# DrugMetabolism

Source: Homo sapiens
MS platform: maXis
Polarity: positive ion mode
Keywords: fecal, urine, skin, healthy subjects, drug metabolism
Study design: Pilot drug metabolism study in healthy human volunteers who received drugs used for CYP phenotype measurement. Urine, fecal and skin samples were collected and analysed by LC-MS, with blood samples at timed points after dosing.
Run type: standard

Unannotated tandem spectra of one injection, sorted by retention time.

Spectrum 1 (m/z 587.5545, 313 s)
179.068 | 107; 305.255 | 137; 337.164 | 107; 346.740 | 133; 353.237 | 117; 354.709 | 107; 411.932 | 127; 475.142 | 114
585.285 | 111; 587.550 | 999

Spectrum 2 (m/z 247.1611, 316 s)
124.086 | 999; 125.081 | 76; 165.114 | 78; 190.005 | 50; 212.141 | 126; 221.149 | 83

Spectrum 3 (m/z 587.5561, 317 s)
257.113 | 73; 322.919 | 65; 333.271 | 67; 353.283 | 88; 418.143 | 65; 444.941 | 63; 548.485 | 69; 584.385 | 73
585.057 | 71; 587.554 | 999

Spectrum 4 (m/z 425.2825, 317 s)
80.949 | 122; 82.947 | 119; 177.159 | 105; 211.021 | 79; 254.821 | 85; 266.865 | 119; 289.143 | 88; 310.809 | 102
369.775 | 74; 425.286 | 999

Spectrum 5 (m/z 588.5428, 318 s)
135.114 | 162; 141.948 | 118; 295.197 | 138; 304.751 | 128; 371.895 | 113; 426.801 | 143; 526.152 | 133; 586.494 | 187
586.574 | 197; 588.545 | 999

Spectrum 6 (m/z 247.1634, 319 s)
124.086 | 999; 125.081 | 128; 148.080 | 92; 155.101 | 109; 193.120 | 64; 194.135 | 97; 203.137 | 114

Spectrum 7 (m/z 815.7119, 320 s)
184.036 | 69; 184.071 | 999; 185.075 | 61; 193.124 | 84; 226.948 | 76; 438.787 | 75; 575.760 | 65; 680.982 | 63
813.668 | 99; 815.705 | 225

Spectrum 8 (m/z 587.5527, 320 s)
138.909 | 69; 140.069 | 58; 207.912 | 67; 266.147 | 64; 299.144 | 56; 311.695 | 69; 368.773 | 79; 421.316 | 50
585.772 | 50; 587.552 | 999

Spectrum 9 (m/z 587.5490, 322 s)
80.948 | 97; 207.099 | 69; 216.917 | 80; 444.023 | 66; 466.937 | 75; 505.673 | 86; 544.244 | 72; 566.244 | 94
568.514 | 77; 587.555 | 999

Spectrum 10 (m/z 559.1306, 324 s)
80.946 | 147; 189.024 | 111; 223.064 | 150; 235.883 | 104; 242.858 | 98; 419.949 | 101; 501.006 | 131; 510.053 | 108
556.320 | 104; 559.138 | 999

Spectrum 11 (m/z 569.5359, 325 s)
282.264 | 67; 282.297 | 87; 300.796 | 77; 308.809 | 79; 311.301 | 104; 421.240 | 98; 433.312 | 83; 551.518 | 149
566.564 | 140; 569.533 | 999

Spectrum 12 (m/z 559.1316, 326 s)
223.048 | 47; 224.058 | 46; 301.064 | 50; 356.027 | 49; 373.099 | 148; 374.105 | 118; 428.299 | 56; 555.060 | 64
557.408 | 71; 559.131 | 999

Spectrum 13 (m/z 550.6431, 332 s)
197.056 | 853; 244.849 | 780; 370.809 | 658; 373.290 | 780; 381.241 | 658; 381.296 | 829; 478.337 | 804; 482.706 | 999
534.127 | 658; 534.429 | 804

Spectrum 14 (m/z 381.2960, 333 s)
80.935 | 109; 94.057 | 88; 184.073 | 52; 198.954 | 83; 210.814 | 65; 246.121 | 68; 335.139 | 73; 338.224 | 65
338.327 | 70; 381.294 | 999

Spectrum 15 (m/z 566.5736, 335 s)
216.918 | 122; 281.297 | 372; 282.277 | 999; 282.341 | 128; 283.274 | 136; 299.311 | 232; 310.312 | 790; 327.339 | 508
372.910 | 131; 563.512 | 151

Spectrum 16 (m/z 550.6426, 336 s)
125.092 | 812; 179.064 | 645; 190.899 | 562; 380.703 | 999; 381.296 | 957; 385.220 | 645; 461.971 | 520; 484.689 | 625
507.018 | 541; 547.377 | 999

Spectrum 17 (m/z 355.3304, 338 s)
77.006 | 183; 113.076 | 132; 131.088 | 167; 147.085 | 155; 295.282 | 154; 313.294 | 282; 331.303 | 999; 332.311 | 95
333.304 | 91; 349.314 | 189

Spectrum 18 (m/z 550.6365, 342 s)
86.106 | 897; 101.071 | 795; 244.841 | 922; 299.122 | 999; 307.226 | 692; 365.987 | 717; 427.247 | 717; 502.296 | 871
542.817 | 897; 548.341 | 973

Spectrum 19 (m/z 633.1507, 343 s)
223.060 | 34; 224.058 | 34; 268.991 | 43; 355.073 | 32; 357.066 | 82; 371.099 | 48; 372.099 | 48; 373.099 | 97
431.096 | 38; 633.150 | 999

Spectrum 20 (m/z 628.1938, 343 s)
223.063 | 439; 225.044 | 264; 281.050 | 259; 299.062 | 311; 355.066 | 999; 356.065 | 608; 359.024 | 439; 371.099 | 787
372.108 | 493; 429.090 | 404

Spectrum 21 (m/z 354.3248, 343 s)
77.006 | 683; 89.042 | 189; 99.061 | 203; 101.044 | 170; 113.078 | 140; 147.081 | 146; 313.287 | 416; 331.302 | 999
332.308 | 351; 352.354 | 135

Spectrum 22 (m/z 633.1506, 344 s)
285.009 | 24; 355.072 | 39; 357.064 | 44; 371.099 | 51; 372.104 | 32; 373.098 | 96; 374.099 | 30; 447.132 | 41
448.119 | 22; 633.152 | 999

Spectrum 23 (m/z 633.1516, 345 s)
223.059 | 77; 325.849 | 59; 337.282 | 69; 355.067 | 67; 357.071 | 80; 373.098 | 241; 409.285 | 59; 425.048 | 59
631.449 | 73; 633.152 | 999

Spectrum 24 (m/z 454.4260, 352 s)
90.974 | 106; 166.124 | 252; 184.133 | 309; 268.297 | 76; 270.319 | 257; 408.425 | 165; 413.271 | 164; 436.414 | 999
437.414 | 419; 454.429 | 731

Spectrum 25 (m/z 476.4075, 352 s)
80.950 | 98; 115.964 | 128; 157.018 | 92; 187.886 | 104; 216.917 | 98; 267.000 | 104; 431.038 | 79; 459.130 | 104
473.392 | 82; 476.413 | 999

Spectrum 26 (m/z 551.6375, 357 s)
80.947 | 124; 130.987 | 110; 200.865 | 100; 216.795 | 93; 364.990 | 106; 445.167 | 134; 480.099 | 155; 511.243 | 110
514.117 | 130; 551.637 | 999

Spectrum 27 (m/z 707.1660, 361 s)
80.950 | 46; 282.057 | 61; 299.094 | 35; 341.029 | 56; 355.072 | 75; 356.076 | 38; 357.064 | 70; 360.027 | 52
432.082 | 42; 707.171 | 999

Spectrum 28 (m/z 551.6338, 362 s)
281.296 | 249; 283.283 | 98; 295.274 | 91; 300.809 | 110; 322.989 | 91; 381.311 | 91; 382.736 | 81; 548.613 | 79
549.525 | 96; 551.633 | 999

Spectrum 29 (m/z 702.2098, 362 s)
223.062 | 657; 297.082 | 726; 299.067 | 699; 355.070 | 911; 356.070 | 292; 359.030 | 373; 371.102 | 999; 373.099 | 342
445.115 | 450; 559.511 | 304

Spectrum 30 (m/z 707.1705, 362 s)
80.947 | 33; 167.054 | 21; 223.061 | 22; 299.077 | 22; 355.070 | 26; 356.065 | 30; 357.068 | 67; 372.103 | 33
373.093 | 31; 707.169 | 999

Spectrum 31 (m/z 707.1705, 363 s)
223.065 | 41; 285.008 | 26; 299.075 | 29; 357.069 | 66; 372.097 | 32; 373.101 | 61; 374.099 | 31; 430.084 | 25
431.084 | 30; 707.170 | 999

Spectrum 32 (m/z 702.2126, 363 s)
223.060 | 362; 281.047 | 285; 299.059 | 410; 355.067 | 999; 371.102 | 897; 372.099 | 442; 429.087 | 539; 430.083 | 290
445.125 | 342; 446.120 | 258

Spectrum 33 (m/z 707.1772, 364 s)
80.947 | 32; 192.994 | 29; 360.024 | 35; 361.020 | 31; 371.099 | 53; 430.089 | 32; 448.136 | 33; 644.009 | 30
672.390 | 29; 707.169 | 999

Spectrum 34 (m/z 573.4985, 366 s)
80.947 | 82; 197.001 | 94; 208.914 | 106; 224.834 | 97; 299.138 | 106; 363.789 | 79; 379.035 | 100; 429.829 | 82
467.752 | 85; 573.496 | 999

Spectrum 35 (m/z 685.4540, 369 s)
232.906 | 673; 299.905 | 673; 302.844 | 673; 330.741 | 775; 420.960 | 836; 453.337 | 693; 550.922 | 673; 559.526 | 815
589.528 | 652; 668.582 | 999

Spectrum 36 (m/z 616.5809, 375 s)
216.917 | 119; 280.927 | 128; 371.969 | 128; 413.181 | 170; 517.575 | 153; 559.520 | 162; 561.523 | 123; 604.970 | 140
613.986 | 306; 616.588 | 999

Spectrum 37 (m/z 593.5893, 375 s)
80.948 | 113; 198.043 | 104; 237.107 | 110; 309.325 | 315; 310.312 | 999; 312.328 | 193; 327.326 | 235; 337.352 | 122
433.004 | 110; 593.596 | 714

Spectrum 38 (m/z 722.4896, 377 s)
495.267 | 32; 551.319 | 50; 607.389 | 120; 608.398 | 69; 663.461 | 214; 663.519 | 28; 664.458 | 97; 685.440 | 999
685.773 | 35; 686.440 | 262

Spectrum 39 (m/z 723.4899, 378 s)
495.267 | 68; 551.328 | 60; 552.339 | 35; 607.398 | 39; 608.430 | 38; 663.459 | 148; 664.459 | 50; 685.436 | 999
686.441 | 335; 687.444 | 34

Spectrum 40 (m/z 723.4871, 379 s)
383.144 | 30; 551.332 | 48; 607.388 | 68; 608.389 | 40; 663.455 | 247; 664.455 | 50; 685.354 | 30; 685.436 | 999
686.439 | 409; 687.439 | 50

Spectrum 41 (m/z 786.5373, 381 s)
95.087 | 91; 124.087 | 999; 125.083 | 275; 397.016 | 97; 551.328 | 199; 607.369 | 116; 641.405 | 87; 663.458 | 375
664.456 | 281; 665.459 | 89

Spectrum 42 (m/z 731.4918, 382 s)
139.072 | 114; 198.865 | 98; 208.029 | 96; 559.528 | 98; 666.450 | 116; 686.449 | 757; 687.443 | 999; 688.437 | 266
729.444 | 98; 731.489 | 134

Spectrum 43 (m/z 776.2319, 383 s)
223.065 | 245; 281.049 | 423; 297.081 | 344; 299.060 | 495; 355.067 | 737; 356.062 | 243; 371.099 | 999; 372.098 | 269
429.082 | 399; 445.128 | 235

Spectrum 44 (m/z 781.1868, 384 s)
266.996 | 47; 297.077 | 53; 355.069 | 168; 357.066 | 59; 360.022 | 42; 371.099 | 86; 372.100 | 106; 373.097 | 113
431.085 | 63; 781.188 | 999

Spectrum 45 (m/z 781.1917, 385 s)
299.063 | 66; 355.071 | 110; 356.071 | 127; 357.062 | 76; 371.102 | 122; 372.101 | 102; 373.097 | 95; 446.132 | 69
447.125 | 71; 781.188 | 999

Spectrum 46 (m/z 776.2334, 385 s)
223.060 | 186; 281.053 | 208; 299.060 | 397; 355.070 | 548; 356.072 | 271; 357.066 | 318; 371.099 | 999; 372.097 | 239
429.092 | 301; 445.123 | 290

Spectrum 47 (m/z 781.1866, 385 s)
281.049 | 111; 355.068 | 103; 356.078 | 91; 371.100 | 145; 372.098 | 157; 373.103 | 82; 429.087 | 61; 445.117 | 70
447.119 | 74; 781.191 | 999

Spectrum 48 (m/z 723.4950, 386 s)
495.267 | 45; 496.275 | 27; 551.327 | 45; 607.390 | 65; 608.395 | 30; 663.451 | 158; 664.448 | 71; 685.437 | 999
686.443 | 245; 687.440 | 38

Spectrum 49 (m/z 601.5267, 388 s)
78.874 | 104; 80.945 | 149; 191.911 | 145; 216.919 | 159; 273.148 | 118; 340.952 | 118; 481.076 | 142; 559.022 | 131
585.969 | 131; 601.524 | 999

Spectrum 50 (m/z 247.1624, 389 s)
80.949 | 120; 117.959 | 72; 124.052 | 106; 124.085 | 999; 125.088 | 80; 128.955 | 60; 148.087 | 102; 189.115 | 60
213.008 | 60; 247.164 | 153

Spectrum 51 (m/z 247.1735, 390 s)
80.947 | 208; 107.967 | 96; 108.063 | 90; 124.086 | 999; 125.085 | 201; 163.945 | 73; 171.089 | 88; 189.116 | 118
204.865 | 77; 206.136 | 79

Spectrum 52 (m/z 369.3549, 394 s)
99.079 | 130; 107.085 | 107; 145.069 | 156; 147.119 | 257; 149.134 | 153; 161.131 | 225; 175.153 | 107; 205.201 | 133
291.074 | 104; 369.351 | 999

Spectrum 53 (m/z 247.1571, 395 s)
80.948 | 50; 90.977 | 87; 118.961 | 97; 124.085 | 999; 148.086 | 83; 163.960 | 68; 189.110 | 147; 206.139 | 124
235.891 | 58

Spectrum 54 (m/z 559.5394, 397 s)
293.968 | 832; 330.848 | 618; 333.744 | 690; 342.778 | 999; 385.721 | 809; 398.797 | 666; 458.826 | 714; 529.790 | 547
556.474 | 714; 557.204 | 856

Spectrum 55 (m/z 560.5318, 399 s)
82.945 | 860; 177.012 | 860; 241.951 | 697; 256.824 | 860; 273.248 | 720; 281.298 | 929; 282.273 | 999; 376.955 | 720
445.223 | 744; 499.061 | 720

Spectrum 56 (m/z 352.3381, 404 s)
75.025 | 177; 101.075 | 130; 113.083 | 122; 177.161 | 133; 181.195 | 117; 309.296 | 133; 329.323 | 999; 330.327 | 198
350.188 | 143; 352.342 | 487

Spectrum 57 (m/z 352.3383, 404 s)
75.026 | 75; 99.061 | 141; 146.111 | 76; 183.160 | 89; 245.225 | 148; 311.312 | 100; 329.322 | 999; 330.324 | 163
347.330 | 86; 352.338 | 596

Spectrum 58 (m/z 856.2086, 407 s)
225.062 | 260; 355.062 | 138; 357.060 | 361; 360.020 | 133; 373.110 | 285; 374.094 | 161; 432.086 | 130; 447.117 | 183
819.222 | 135; 856.198 | 999

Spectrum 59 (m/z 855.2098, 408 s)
299.060 | 128; 355.067 | 363; 356.070 | 237; 357.068 | 124; 371.098 | 381; 372.101 | 224; 373.098 | 293; 445.125 | 113
446.121 | 140; 855.209 | 999

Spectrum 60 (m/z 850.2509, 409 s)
281.048 | 450; 299.056 | 509; 355.066 | 862; 356.071 | 646; 371.100 | 999; 372.098 | 434; 373.092 | 300; 429.092 | 567
445.115 | 406; 446.121 | 273

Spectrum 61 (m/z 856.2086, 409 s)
223.066 | 106; 225.059 | 93; 299.080 | 94; 357.073 | 252; 358.060 | 144; 371.102 | 103; 372.102 | 126; 373.099 | 248
447.111 | 94; 856.203 | 999

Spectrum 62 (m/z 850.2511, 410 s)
285.006 | 315; 299.057 | 608; 355.067 | 999; 356.067 | 346; 359.023 | 298; 371.103 | 968; 372.100 | 779; 373.092 | 293
429.092 | 349; 445.120 | 425

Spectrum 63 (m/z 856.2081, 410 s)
139.043 | 110; 355.072 | 233; 355.139 | 123; 356.063 | 145; 357.058 | 129; 372.106 | 115; 373.104 | 155; 374.100 | 137
447.118 | 372; 856.208 | 999

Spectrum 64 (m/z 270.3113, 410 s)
99.078 | 377; 186.101 | 599; 254.243 | 999

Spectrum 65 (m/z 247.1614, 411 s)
80.948 | 123; 124.085 | 999; 125.088 | 93; 206.114 | 35; 206.145 | 53; 207.149 | 44; 219.925 | 31; 247.165 | 105

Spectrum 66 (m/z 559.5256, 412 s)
137.060 | 736; 155.068 | 999; 275.129 | 806; 297.281 | 544; 359.695 | 596; 377.800 | 701; 539.776 | 491; 556.508 | 579
557.424 | 526; 557.486 | 964

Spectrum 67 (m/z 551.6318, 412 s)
186.996 | 74; 197.076 | 126; 204.984 | 89; 303.157 | 101; 375.298 | 72; 397.178 | 72; 418.800 | 79; 481.762 | 96
493.258 | 79; 551.629 | 999

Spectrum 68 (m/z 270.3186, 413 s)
138.893 | 999; 268.283 | 940

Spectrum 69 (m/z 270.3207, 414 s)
83.021 | 999; 211.205 | 591; 218.881 | 840; 229.972 | 704; 254.245 | 681

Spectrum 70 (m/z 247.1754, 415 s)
124.086 | 999; 126.094 | 54; 164.960 | 39; 187.980 | 43; 189.112 | 54; 206.137 | 64; 222.997 | 64; 223.991 | 125
224.869 | 41

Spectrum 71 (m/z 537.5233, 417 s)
282.278 | 999; 289.782 | 119; 299.305 | 405; 311.305 | 137; 423.401 | 149; 431.162 | 146; 472.789 | 216; 487.791 | 143
489.807 | 155; 534.273 | 131

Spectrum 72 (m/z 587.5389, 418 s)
153.050 | 432; 252.878 | 715; 290.959 | 447; 310.303 | 522; 314.931 | 760; 464.973 | 522; 567.434 | 611; 571.943 | 909
585.429 | 656; 585.516 | 999

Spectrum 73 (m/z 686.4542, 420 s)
139.146 | 699; 251.090 | 899; 282.804 | 699; 320.763 | 774; 342.770 | 799; 585.346 | 999; 625.511 | 699; 626.888 | 724
682.621 | 799; 683.634 | 749

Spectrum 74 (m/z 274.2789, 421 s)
80.953 | 459; 132.985 | 945; 199.984 | 864; 202.120 | 999; 215.043 | 621; 255.250 | 999; 256.252 | 459

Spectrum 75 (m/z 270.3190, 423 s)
124.083 | 508; 186.218 | 802; 190.174 | 295; 254.253 | 999

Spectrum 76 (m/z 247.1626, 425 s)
80.947 | 109; 124.086 | 999; 125.089 | 55; 145.059 | 51; 148.084 | 92; 162.010 | 56; 163.948 | 69; 189.078 | 58
247.162 | 294

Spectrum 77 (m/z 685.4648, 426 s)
182.891 | 641; 199.030 | 692; 221.989 | 846; 451.695 | 846; 481.238 | 846; 492.909 | 820; 515.807 | 999; 519.269 | 692
647.290 | 794; 664.966 | 871

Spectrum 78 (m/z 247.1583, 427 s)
80.948 | 59; 124.086 | 999; 125.089 | 144; 163.960 | 59; 165.113 | 144; 189.111 | 158; 204.146 | 62; 206.140 | 70
219.874 | 74; 230.900 | 64

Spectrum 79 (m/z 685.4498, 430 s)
124.109 | 518; 149.045 | 456; 221.088 | 432; 225.040 | 987; 356.073 | 999; 360.024 | 567; 429.083 | 753; 447.908 | 716
569.382 | 778; 683.439 | 444

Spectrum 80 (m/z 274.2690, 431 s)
107.967 | 627; 147.019 | 568; 216.918 | 548; 230.251 | 587; 256.264 | 999; 257.277 | 587; 272.178 | 666

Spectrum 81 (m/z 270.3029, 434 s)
80.952 | 920; 90.978 | 999; 95.086 | 920; 186.218 | 526; 254.242 | 578; 266.973 | 500

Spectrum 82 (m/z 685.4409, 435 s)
199.096 | 44; 199.908 | 47; 359.025 | 58; 502.232 | 47; 516.130 | 65; 614.891 | 55; 643.461 | 46; 665.392 | 55
682.579 | 62; 685.438 | 999

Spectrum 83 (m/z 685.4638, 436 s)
123.052 | 400; 200.947 | 353; 305.977 | 353; 330.844 | 494; 355.066 | 999; 383.316 | 388; 431.073 | 329; 460.217 | 329
640.384 | 376; 681.935 | 341

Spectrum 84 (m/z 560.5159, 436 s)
80.948 | 176; 107.966 | 151; 262.030 | 166; 265.146 | 176; 282.878 | 166; 332.845 | 231; 366.999 | 140; 544.561 | 196
557.399 | 196; 560.520 | 999

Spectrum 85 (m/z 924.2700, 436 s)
299.059 | 226; 341.016 | 258; 356.066 | 280; 357.067 | 241; 371.104 | 999; 372.101 | 408; 373.093 | 283; 429.086 | 509
445.123 | 371; 446.117 | 334

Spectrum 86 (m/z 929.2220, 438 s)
223.072 | 163; 356.076 | 154; 357.063 | 413; 358.059 | 230; 371.102 | 320; 373.090 | 266; 429.100 | 247; 578.125 | 183
887.047 | 160; 929.229 | 999

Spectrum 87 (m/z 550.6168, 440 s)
239.086 | 808; 244.852 | 659; 265.140 | 999; 298.341 | 595; 310.210 | 595; 310.873 | 702; 487.017 | 595; 535.396 | 531
547.290 | 829; 547.480 | 680

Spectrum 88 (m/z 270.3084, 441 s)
82.950 | 77; 100.076 | 51; 139.147 | 60; 184.878 | 35; 229.070 | 44; 254.244 | 55; 270.312 | 999

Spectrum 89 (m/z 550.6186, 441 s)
80.947 | 205; 99.118 | 224; 137.058 | 269; 185.886 | 224; 216.918 | 589; 298.345 | 999; 381.292 | 237; 495.317 | 211
513.282 | 211; 547.373 | 314

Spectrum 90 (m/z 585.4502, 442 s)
184.887 | 127; 226.951 | 214; 248.876 | 115; 268.886 | 123; 283.803 | 148; 302.198 | 160; 414.974 | 136; 502.824 | 136
543.930 | 127; 585.452 | 999

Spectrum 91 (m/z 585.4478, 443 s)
90.977 | 88; 177.101 | 109; 216.919 | 132; 298.847 | 80; 342.771 | 86; 469.796 | 88; 483.198 | 119; 582.812 | 86
583.344 | 153; 585.446 | 999

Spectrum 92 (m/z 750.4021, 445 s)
162.998 | 119; 216.926 | 160; 226.953 | 263; 353.895 | 116; 364.897 | 125; 639.291 | 141; 709.382 | 999; 710.393 | 332
711.383 | 247; 712.379 | 200

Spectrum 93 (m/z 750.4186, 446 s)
87.091 | 90; 159.115 | 101; 191.061 | 92; 216.920 | 131; 342.872 | 99; 352.909 | 87; 709.386 | 999; 710.389 | 370
711.373 | 234; 712.381 | 149

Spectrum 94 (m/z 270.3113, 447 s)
120.139 | 57; 173.080 | 36; 186.219 | 59; 187.222 | 142; 213.113 | 45; 222.067 | 34; 254.248 | 73; 270.315 | 999

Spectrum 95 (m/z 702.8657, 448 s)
90.976 | 157; 158.966 | 330; 224.921 | 115; 226.949 | 999; 300.797 | 109; 362.926 | 249; 363.926 | 137; 430.918 | 918
634.871 | 106; 700.400 | 115

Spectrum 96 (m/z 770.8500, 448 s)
90.976 | 98; 158.964 | 251; 200.949 | 62; 226.951 | 999; 294.944 | 104; 362.932 | 116; 430.913 | 172; 498.893 | 108
566.881 | 77; 631.836 | 86

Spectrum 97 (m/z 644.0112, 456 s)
200.108 | 83; 236.899 | 102; 262.929 | 78; 263.260 | 88; 286.254 | 85; 337.813 | 102; 390.443 | 78; 483.800 | 110
523.868 | 97; 644.012 | 999
